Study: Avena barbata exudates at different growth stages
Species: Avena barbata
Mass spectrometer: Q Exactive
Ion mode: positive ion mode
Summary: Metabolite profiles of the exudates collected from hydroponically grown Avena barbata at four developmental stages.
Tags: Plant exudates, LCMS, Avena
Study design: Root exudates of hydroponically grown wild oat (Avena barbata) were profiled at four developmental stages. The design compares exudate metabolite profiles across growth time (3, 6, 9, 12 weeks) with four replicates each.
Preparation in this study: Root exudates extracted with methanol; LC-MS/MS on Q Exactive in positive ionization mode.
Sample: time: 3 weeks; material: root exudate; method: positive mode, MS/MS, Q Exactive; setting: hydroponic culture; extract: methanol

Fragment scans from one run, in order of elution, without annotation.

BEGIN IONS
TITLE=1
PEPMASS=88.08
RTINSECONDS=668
88.077 100
72.082 36
70.066 24
72.045 8
END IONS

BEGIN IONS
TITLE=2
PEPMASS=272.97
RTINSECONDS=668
272.971 100
232.026 18
250.037 6
212.096 6
117.843 4
150.104 4
58.995 3
51.974 3
END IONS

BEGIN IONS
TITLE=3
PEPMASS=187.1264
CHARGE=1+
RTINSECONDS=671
187.127 100
88.022 88
104.993 71
83.087 12
134.997 7
98.976 7
142.069 6
116.987 6
164.023 6
105.049 4
END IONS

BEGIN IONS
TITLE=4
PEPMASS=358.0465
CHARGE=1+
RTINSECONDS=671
314.057 100
358.047 23
191.107 19
155.999 16
268.051 16
174.009 10
315.059 8
242.035 4
169.991 4
END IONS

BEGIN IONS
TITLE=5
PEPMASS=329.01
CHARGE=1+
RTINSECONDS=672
98.985 100
174.993 38
176.990 18
283.088 17
252.998 12
301.099 9
257.072 9
251.001 7
104.993 4
END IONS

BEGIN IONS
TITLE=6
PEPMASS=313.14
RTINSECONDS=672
91.055 100
149.024 54
62.061 54
272.971 12
63.065 7
289.952 6
205.087 6
END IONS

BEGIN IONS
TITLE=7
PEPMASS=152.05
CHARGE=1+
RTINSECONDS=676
152.048 100
59.074 15
58.066 12
89.061 3
134.060 1
86.016 1
END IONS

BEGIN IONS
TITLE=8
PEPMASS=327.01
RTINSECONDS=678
98.985 100
174.993 65
251.001 28
END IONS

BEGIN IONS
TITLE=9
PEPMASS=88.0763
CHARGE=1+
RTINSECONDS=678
88.077 100
70.066 23
72.082 18
72.045 7
END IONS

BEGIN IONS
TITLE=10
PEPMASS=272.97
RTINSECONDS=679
272.971 100
214.091 31
213.100 30
212.096 25
END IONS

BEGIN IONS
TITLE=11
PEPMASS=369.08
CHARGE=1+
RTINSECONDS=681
60.057 100
59.062 15
279.014 8
310.037 8
120.066 6
267.014 5
END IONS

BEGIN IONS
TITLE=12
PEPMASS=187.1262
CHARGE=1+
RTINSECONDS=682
187.127 100
88.022 77
104.993 51
124.037 17
83.086 13
142.069 6
END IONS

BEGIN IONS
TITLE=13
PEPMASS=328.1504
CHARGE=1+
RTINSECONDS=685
328.151 100
98.985 57
227.103 53
174.993 24
196.072 9
114.056 7
176.990 6
252.998 6
251.001 5
283.087 4
END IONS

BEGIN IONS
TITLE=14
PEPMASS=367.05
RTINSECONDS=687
367.049 100
59.061 97
277.017 51
60.057 51
265.017 30
321.043 26
309.042 11
349.038 9
310.037 7
295.026 6
END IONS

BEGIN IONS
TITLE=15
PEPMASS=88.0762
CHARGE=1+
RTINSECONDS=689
88.077 100
70.066 23
72.082 17
72.045 7
END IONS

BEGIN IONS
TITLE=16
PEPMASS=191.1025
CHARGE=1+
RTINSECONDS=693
62.061 100
174.077 71
128.071 33
191.103 32
130.050 26
84.045 22
173.093 20
149.024 6
END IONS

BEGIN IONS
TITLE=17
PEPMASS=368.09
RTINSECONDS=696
60.057 100
59.061 31
310.037 11
END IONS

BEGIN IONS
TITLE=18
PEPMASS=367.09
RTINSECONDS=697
59.061 100
60.057 75
309.041 11
310.037 10
277.017 7
END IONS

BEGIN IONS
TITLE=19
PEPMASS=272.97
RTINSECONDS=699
272.971 100
214.091 65
213.099 60
212.096 21
60.057 20
157.059 11
182.017 7
END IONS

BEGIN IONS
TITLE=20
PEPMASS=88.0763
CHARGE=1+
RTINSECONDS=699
88.077 100
70.066 23
72.082 17
72.045 8
END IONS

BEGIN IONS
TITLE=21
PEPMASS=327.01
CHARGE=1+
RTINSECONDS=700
98.985 100
174.993 58
251.001 21
216.988 5
END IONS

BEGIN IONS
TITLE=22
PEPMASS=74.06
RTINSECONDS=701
56.051 100
74.061 27
END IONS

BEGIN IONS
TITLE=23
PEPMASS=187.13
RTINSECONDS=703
187.127 100
88.022 73
104.993 57
83.087 11
142.069 4
105.049 3
END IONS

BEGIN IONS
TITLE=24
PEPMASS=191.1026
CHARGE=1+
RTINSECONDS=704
62.061 100
174.077 68
128.071 39
191.103 33
130.050 21
173.093 19
84.045 19
END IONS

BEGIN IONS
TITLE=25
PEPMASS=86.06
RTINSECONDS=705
69.035 100
86.061 78
68.051 5
53.003 5
END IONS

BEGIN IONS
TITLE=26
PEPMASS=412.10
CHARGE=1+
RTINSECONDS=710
59.061 100
60.057 23
309.042 17
310.038 5
104.071 4
END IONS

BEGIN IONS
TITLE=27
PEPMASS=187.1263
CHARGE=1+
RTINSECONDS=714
187.127 100
88.022 93
104.993 46
83.086 13
142.069 5
105.049 5
END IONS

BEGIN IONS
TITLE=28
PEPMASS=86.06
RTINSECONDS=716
69.034 100
86.061 34
68.051 5
END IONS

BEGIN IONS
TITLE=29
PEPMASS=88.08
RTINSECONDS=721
88.077 100
70.066 23
72.082 22
72.045 9
70.038 3
END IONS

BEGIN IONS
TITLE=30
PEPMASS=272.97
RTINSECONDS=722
272.970 100
175.120 21
257.162 9
142.098 6
231.767 4
60.057 4
53.048 4
67.945 3
63.953 3
END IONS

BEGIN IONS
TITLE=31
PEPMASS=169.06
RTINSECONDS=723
151.048 100
152.032 49
127.062 26
169.059 20
152.071 6
END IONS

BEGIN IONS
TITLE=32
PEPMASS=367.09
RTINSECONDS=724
59.061 100
175.030 16
161.014 16
177.028 11
163.012 11
309.042 11
277.062 10
263.009 10
265.007 8
219.019 7
END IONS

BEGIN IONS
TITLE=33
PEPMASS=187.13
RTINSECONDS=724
187.127 100
88.022 78
104.993 75
83.086 9
END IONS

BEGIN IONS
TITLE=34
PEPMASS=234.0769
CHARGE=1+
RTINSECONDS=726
234.078 100
144.993 78
112.074 18
217.108 16
END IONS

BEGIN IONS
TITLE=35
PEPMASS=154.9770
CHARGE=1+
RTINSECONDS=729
149.972 100
131.962 59
95.061 12
154.978 8
69.962 5
END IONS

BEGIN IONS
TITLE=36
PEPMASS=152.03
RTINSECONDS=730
59.074 100
58.066 59
89.061 18
107.087 5
59.050 5
END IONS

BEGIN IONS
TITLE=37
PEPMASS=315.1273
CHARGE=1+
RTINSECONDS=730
169.059 100
151.048 23
152.032 20
91.055 6
END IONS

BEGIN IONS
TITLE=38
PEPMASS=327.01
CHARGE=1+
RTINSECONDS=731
98.985 100
174.993 53
251.001 24
END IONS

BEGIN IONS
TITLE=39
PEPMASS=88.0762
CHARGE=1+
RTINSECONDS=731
88.077 100
72.082 24
70.066 23
72.045 8
END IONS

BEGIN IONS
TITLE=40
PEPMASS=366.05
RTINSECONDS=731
59.062 100
175.030 28
366.051 24
161.014 23
277.062 19
263.010 18
219.020 16
149.998 14
309.044 10
322.059 9
END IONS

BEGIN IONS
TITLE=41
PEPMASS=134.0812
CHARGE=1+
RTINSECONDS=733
98.061 100
116.071 44
134.082 39
71.050 29
99.045 25
70.066 15
56.051 9
55.019 9
59.050 5
END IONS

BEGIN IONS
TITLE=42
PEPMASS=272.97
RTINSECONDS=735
272.971 100
191.041 31
175.120 7
250.935 5
232.943 4
89.109 4
65.003 4
61.005 3
END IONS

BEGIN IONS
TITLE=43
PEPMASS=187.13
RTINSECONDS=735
187.127 100
88.022 72
104.993 69
83.087 9
105.049 4
142.069 3
END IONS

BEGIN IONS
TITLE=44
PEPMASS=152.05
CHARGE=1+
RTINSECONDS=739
152.048 100
59.074 15
58.066 12
89.061 3
59.050 1
END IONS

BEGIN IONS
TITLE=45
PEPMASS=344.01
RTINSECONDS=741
300.025 100
344.015 52
112.100 25
262.982 12
112.941 10
241.012 8
228.004 7
301.028 7
172.014 6
259.022 5
END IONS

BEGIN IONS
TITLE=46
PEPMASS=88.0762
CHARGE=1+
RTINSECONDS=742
88.077 100
70.066 24
72.082 15
72.045 8
END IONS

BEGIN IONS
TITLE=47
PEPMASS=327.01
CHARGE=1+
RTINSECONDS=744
98.985 100
174.993 51
251.001 23
END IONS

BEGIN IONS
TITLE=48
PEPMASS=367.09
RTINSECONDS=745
59.062 100
324.003 70
264.989 22
309.042 12
251.982 7
60.057 4
280.014 4
END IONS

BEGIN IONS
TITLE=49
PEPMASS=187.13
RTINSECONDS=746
187.127 100
88.022 67
104.993 58
83.087 7
105.049 4
142.069 4
END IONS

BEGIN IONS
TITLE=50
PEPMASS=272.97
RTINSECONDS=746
272.971 100
175.119 14
257.160 5
60.057 5
132.066 4
END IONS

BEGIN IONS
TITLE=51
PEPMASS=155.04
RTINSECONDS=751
149.972 100
131.962 71
155.043 27
95.061 15
138.017 10
69.962 7
139.087 4
END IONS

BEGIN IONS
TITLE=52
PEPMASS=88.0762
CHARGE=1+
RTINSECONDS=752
88.077 100
72.082 25
70.066 23
72.045 6
70.030 3
END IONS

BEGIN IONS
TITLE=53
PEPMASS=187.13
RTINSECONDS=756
187.127 100
88.022 75
104.993 71
83.087 8
142.069 4
105.049 3
END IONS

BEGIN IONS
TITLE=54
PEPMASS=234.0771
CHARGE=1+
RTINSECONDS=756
234.078 100
144.994 65
217.108 24
112.074 15
171.027 6
174.113 6
173.082 5
147.077 4
217.085 4
END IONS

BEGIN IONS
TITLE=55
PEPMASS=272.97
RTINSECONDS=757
272.971 100
257.162 4
175.119 3
152.129 3
224.817 3
219.945 3
177.861 3
54.021 2
57.947 2
END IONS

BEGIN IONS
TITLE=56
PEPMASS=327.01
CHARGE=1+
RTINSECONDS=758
98.985 100
174.993 54
251.001 19
END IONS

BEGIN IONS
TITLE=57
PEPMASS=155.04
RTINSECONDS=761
149.973 100
131.962 62
155.043 20
95.061 12
69.962 7
138.017 6
110.072 4
END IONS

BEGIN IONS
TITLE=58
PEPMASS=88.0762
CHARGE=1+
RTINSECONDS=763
88.077 100
72.082 25
70.066 24
72.045 8
70.030 2
END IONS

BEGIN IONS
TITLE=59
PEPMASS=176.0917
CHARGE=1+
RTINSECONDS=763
176.092 100
116.071 56
87.045 37
98.061 35
140.071 26
118.087 25
149.024 19
90.056 12
129.105 4
159.999 3
END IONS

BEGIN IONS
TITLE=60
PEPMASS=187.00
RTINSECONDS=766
104.993 100
88.022 93
83.086 10
163.019 5
181.029 5
142.069 4
END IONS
